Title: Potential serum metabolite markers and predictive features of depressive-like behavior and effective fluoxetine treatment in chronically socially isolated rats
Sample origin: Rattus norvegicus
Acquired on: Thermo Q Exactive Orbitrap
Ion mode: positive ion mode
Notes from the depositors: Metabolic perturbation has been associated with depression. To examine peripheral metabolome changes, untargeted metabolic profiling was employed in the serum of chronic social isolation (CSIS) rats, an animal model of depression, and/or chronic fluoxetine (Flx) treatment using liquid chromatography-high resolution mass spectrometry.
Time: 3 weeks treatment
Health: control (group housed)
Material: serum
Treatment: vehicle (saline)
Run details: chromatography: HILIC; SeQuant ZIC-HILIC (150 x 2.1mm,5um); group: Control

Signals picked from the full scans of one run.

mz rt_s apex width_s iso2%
238.0756 188 1.3e6 19 -
238.1329 188 7.4e5 19 -
238.0684 188 7.1e5 13 -
416.1091 188 3.1e5 29 -
137.0140 188 2.5e5 23 -
140.9912 188 2.3e5 19 -
240.0637 188 2.0e5 29 -
125.0084 188 1.7e5 16 -
114.0659 188 1.6e5 131 -
83.0518 188 1.3e5 42 -
83.0682 188 9.2e4 43 -
60.0230 191 1.5e6 19 -
239.0893 191 1.5e6 19 -
115.0532 191 1.4e6 23 -
129.0696 191 1.2e6 23 -
475.1901 191 1.1e6 19 66
153.0695 191 1.1e6 23 -
154.0774 191 1.0e6 19 -
141.0098 191 9.3e5 23 -
251.1212 191 7.8e5 16 -
168.0804 191 7.6e5 23 -
143.0853 191 6.0e5 19 -
118.0648 191 5.2e5 19 -
83.0577 191 4.9e5 19 -
142.0229 191 4.9e5 19 -
177.0462 191 4.7e5 26 -
130.0774 191 4.6e5 19 -
237.0909 191 4.5e5 19 -
172.0878 191 4.5e5 16 -
143.0069 191 3.9e5 19 -
144.0565 191 2.6e5 23 -
250.0794 191 2.4e5 29 -
149.0146 191 2.3e5 23 -
141.0695 191 2.2e5 23 -
60.2738 191 2.2e5 23 -
67.0533 191 1.9e5 23 -
157.0881 191 1.8e5 23 -
418.1057 191 1.7e5 32 -
120.0554 191 1.6e5 85 -
127.0531 191 1.5e5 26 -
143.0807 191 1.3e5 16 -
191.0618 191 1.3e5 26 -
63.0223 191 1.1e5 26 -
115.0540 195 1.3e6 23 -
238.0553 195 1.2e6 19 -
140.0259 195 1.0e6 23 -
238.1292 195 9.1e5 16 -
264.0531 195 8.4e5 16 -
116.0611 195 8.0e5 16 -
238.0650 195 7.3e5 19 -
238.1981 195 6.6e5 23 -
238.1458 195 6.0e5 16 -
144.0930 195 5.9e5 23 -
248.0832 195 5.8e5 19 -
138.9942 195 5.1e5 23 -
207.0467 195 4.3e5 32 -
719.1918 195 4.2e5 13 -
101.0374 195 3.3e5 19 -
182.0363 195 3.2e5 23 -
154.0416 195 3.1e5 23 -
114.0103 195 2.9e5 19 -
240.0522 195 2.6e5 26 -
91.0531 195 2.6e5 19 -
138.0092 195 2.5e5 23 -
101.0707 195 2.2e5 23 -
142.0775 195 2.1e5 29 -
77.0374 195 1.5e5 26 -
84.0806 198 2.3e5 128 -
137.0456 201 5.8e5 13 -
375.2088 201 4.8e5 19 -
67.0416 201 2.7e5 196 -
179.0432 201 1.1e5 19 -
148.0753 204 4.2e5 13 -
368.4240 204 3.0e5 13 -
152.0702 204 2.1e5 16 -
61.0372 207 1.4e6 13 -
640.4397 207 1.1e6 16 -
120.0653 207 6.0e5 16 -
227.1020 207 5.4e5 29 -
170.1171 207 4.3e5 19 -
283.1102 207 3.5e5 16 -
403.2396 207 3.1e5 10 -
250.4582 207 2.6e5 13 -
184.0601 207 2.5e5 16 -
267.1332 207 2.3e5 10 -
350.2680 207 2.2e5 16 -
208.0965 207 1.8e5 19 -
335.0209 207 1.8e5 19 -
280.0472 207 1.3e5 13 -
400.1146 207 1.3e5 23 -
228.1952 207 8.7e4 19 -
128.0703 207 7.9e4 23 -
139.1188 207 6.5e4 19 -
415.1334 207 6.0e4 19 -
284.3302 211 9.0e5 16 -
102.0642 211 7.5e5 26 -
363.0664 211 3.9e5 16 -
429.3712 211 2.6e5 23 -
488.0622 211 1.6e5 16 -
773.5243 211 1.4e5 13 -
